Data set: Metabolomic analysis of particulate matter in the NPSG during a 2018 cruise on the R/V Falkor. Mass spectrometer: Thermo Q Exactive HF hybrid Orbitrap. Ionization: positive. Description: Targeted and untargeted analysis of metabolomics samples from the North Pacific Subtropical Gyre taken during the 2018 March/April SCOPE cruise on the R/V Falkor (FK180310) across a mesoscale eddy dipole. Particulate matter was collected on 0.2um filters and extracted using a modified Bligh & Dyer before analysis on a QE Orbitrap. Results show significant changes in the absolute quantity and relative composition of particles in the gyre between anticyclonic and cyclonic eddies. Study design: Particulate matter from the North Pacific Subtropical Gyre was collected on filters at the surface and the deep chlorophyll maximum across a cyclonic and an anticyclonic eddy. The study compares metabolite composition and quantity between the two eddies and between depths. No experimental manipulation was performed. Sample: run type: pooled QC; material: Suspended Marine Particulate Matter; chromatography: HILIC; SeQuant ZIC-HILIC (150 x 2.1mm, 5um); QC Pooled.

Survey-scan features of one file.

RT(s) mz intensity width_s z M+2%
724 501.914 4.8e4 117 - -
724 93.041 4.1e4 41 - -
724 182.045 4.0e4 15 - -
724 138.100 3.8e4 35 - -
725 149.133 5.0e4 105 - -
725 272.149 4.0e4 15 - -
725 71.050 3.7e4 9 - -
725 243.017 3.5e4 5 - -
725 360.238 3.5e4 8 - -
725 153.102 3.3e4 14 - -
726 376.197 4.0e4 26 - -
726 286.165 3.7e4 17 - -
726 123.965 3.7e4 14 - -
726 140.067 3.7e4 16 - -
726 83.086 3.7e4 10 - -
726 237.112 3.6e4 15 - -
726 140.079 3.4e4 12 - -
726 119.036 3.4e4 4 - -
727 251.164 4.4e4 65 - -
727 120.033 3.5e4 13 - -
727 118.123 3.3e4 10 - -
728 163.112 6.7e4 224 - -
728 294.155 5.6e4 69 - -
728 185.154 4.7e4 174 - -
728 228.131 4.6e4 23 - -
728 218.103 4.2e4 34 - -
728 97.040 4.2e4 5 - -
728 138.055 3.7e4 19 - -
728 334.222 3.4e4 13 - -
731 95.050 8.5e4 9 - -
733 366.212 5.1e4 60 - -
733 337.205 4.5e4 21 - -
734 228.160 4.1e4 6 - -
734 207.138 4.0e4 34 - -
734 224.037 3.8e4 18 - -
735 190.957 5.9e4 125 - -
735 354.940 4.8e4 26 - -
735 221.154 3.6e4 5 - -
735 192.102 3.4e4 17 - -
735 277.199 3.4e4 11 - -
735 438.998 3.3e4 9 - -
736 313.143 4.6e4 127 - -
736 275.149 4.5e4 32 - -
736 108.081 4.1e4 29 - -
737 95.049 7.5e4 7 - -
737 101.079 3.5e4 8 - -
738 96.089 4.6e4 58 - -
738 142.086 3.4e4 7 - -
739 237.987 1.9e5 192 - -
739 223.097 6.8e4 566 - -
739 376.197 4.2e4 17 - -
739 87.056 3.9e4 26 - -
739 142.007 3.7e4 7 - -
739 153.102 3.3e4 7 - -
740 118.035 1.9e5 198 - -
740 284.295 4.1e4 32 - -
740 285.133 3.5e4 7 - -
740 147.081 3.5e4 16 - -
741 284.988 3.6e4 14 - -
741 108.081 3.7e4 16 - -
742 95.050 8.5e4 10 - -
742 238.988 8.1e4 148 - -
742 101.985 5.3e4 76 - -
742 243.016 3.6e4 11 - -
742 273.170 3.3e4 5 - -
743 143.067 6.2e4 63 - -
743 143.011 5.4e4 132 - -
743 374.218 4.8e4 34 - -
743 122.105 3.7e4 25 - -
743 83.086 3.6e4 36 - -
744 167.047 1.2e5 198 - -
744 246.134 5.6e4 33 - -
744 83.038 5.5e4 72 - -
744 318.155 5.0e4 23 - -
744 132.966 3.8e4 12 - -
744 214.108 3.7e4 9 - -
744 243.159 3.7e4 27 - -
744 216.123 3.7e4 19 - -
744 110.105 3.7e4 12 - -
744 112.040 3.3e4 7 - -
745 215.128 1.5e5 512 - -
745 160.013 1.3e5 195 - -
745 239.985 9.5e4 96 - -
745 197.154 8.6e4 204 - -
745 182.024 6.1e4 120 - -
745 177.091 5.8e4 212 - -
745 223.987 5.2e4 98 - -
745 232.984 4.5e4 15 - -
745 154.123 4.2e4 38 - -
746 315.180 5.6e4 76 - -
746 335.189 4.4e4 32 - -
746 259.118 4.3e4 47 - -
746 178.123 4.1e4 16 - -
746 115.123 3.7e4 16 - -
746 183.113 3.4e4 10 - -
747 101.026 2.5e5 197 - -
747 233.981 4.3e4 36 - -
747 294.191 4.2e4 26 - -
747 396.037 3.8e4 12 - -
747 195.975 3.8e4 13 - -
747 346.186 3.7e4 17 - -
747 295.191 3.6e4 26 - -
748 231.983 1.3e5 193 - -
748 332.170 4.7e4 86 - -
748 120.033 3.7e4 10 - -
748 422.239 3.4e4 6 - -
749 360.202 4.4e4 41 - -
749 334.222 4.3e4 11 - -
749 97.040 4.0e4 13 - -
749 172.133 3.7e4 10 - -
749 329.196 3.6e4 12 - -
749 104.908 3.4e4 21 - -
750 183.138 6.5e4 201 - -
750 228.160 4.3e4 10 - -
750 331.175 4.0e4 29 - -
750 144.052 3.5e4 6 - -
751 114.956 6.1e4 164 - -
751 310.186 4.2e4 32 - -
751 182.045 3.4e4 13 - -
752 123.117 1.7e5 511 - -
752 232.118 5.0e4 25 - -
752 414.981 4.2e4 24 - -
752 224.037 4.1e4 19 - -
752 285.133 3.4e4 7 - -
752 95.050 1.0e5 13 - -
752 196.133 5.2e4 42 - -
752 316.212 4.5e4 96 - -
752 410.239 4.3e4 35 - -
752 403.135 3.9e4 5 - -
752 101.071 3.9e4 19 - -
753 96.045 5.0e4 51 - -
753 95.546 4.9e4 43 - -
754 93.041 3.6e4 12 - -
754 318.112 3.4e4 16 - -
755 140.997 3.8e4 12 - -
755 152.047 3.7e4 9 - -
755 317.160 3.5e4 20 - -
755 225.123 3.4e4 16 - -
756 63.064 1.4e5 70 - -
757 313.165 4.9e4 157 - -
757 202.108 4.3e4 76 - -
757 336.326 4.0e4 15 - -
757 418.244 3.5e4 5 - -
758 176.026 5.1e4 51 - -
758 316.176 5.0e4 27 - -
758 173.117 4.9e4 137 - -
758 334.223 4.5e4 5 - -
758 277.199 4.3e4 9 - -
758 126.092 3.7e4 6 - -
758 289.165 3.4e4 26 - -
758 126.035 3.4e4 22 - -
759 224.128 4.4e4 27 - -
759 279.002 4.3e4 38 - -
759 226.108 3.4e4 6 - -
760 376.197 4.6e4 9 - -
760 140.082 4.1e4 25 - -
760 97.040 3.8e4 14 - -
760 278.212 3.7e4 17 - -
761 127.087 4.3e4 22 - -
761 120.973 3.8e4 39 - -
761 434.239 3.7e4 6 - -
762 294.155 3.9e4 15 - -
762 152.082 3.8e4 16 - -
762 222.149 3.5e4 7 - -
763 227.092 4.6e4 6 - -
763 414.981 4.4e4 6 - -
763 176.026 3.8e4 7 - -
764 175.112 4.3e4 46 - -
764 285.133 4.2e4 9 - -
764 264.181 3.6e4 5 - -
764 122.105 3.3e4 13 - -
764 120.033 3.3e4 9 - -
765 369.051 9.9e4 18 - -
765 117.103 4.3e4 9 - -
765 126.035 3.9e4 5 - -
765 96.958 3.4e4 9 - -
766 108.081 4.2e4 8 - -
766 137.133 3.8e4 39 - -
766 192.102 3.7e4 8 - -
769 143.030 1.0e5 168 - -
769 165.064 7.0e4 12 - -
769 282.970 6.1e4 5 - -
770 169.050 1.3e5 202 - -
770 130.967 5.4e4 119 - -
770 123.965 4.4e4 34 - -
771 244.975 6.5e4 5 - -
771 243.978 5.7e4 5 - -
771 304.978 5.7e4 5 - -
771 350.964 5.7e4 4 - -
771 349.969 5.2e4 7 - -
771 221.117 4.5e4 27 - -
772 299.981 5.6e4 8 - -
772 165.114 3.6e4 21 - -
772 340.945 7.8e4 59 - -
772 245.139 7.7e4 204 - -
772 322.934 7.0e4 10 - -
772 281.920 5.2e4 11 - -
772 207.138 4.9e4 7 - -
773 179.981 2.5e5 53 - -
773 197.992 7.7e4 43 - -
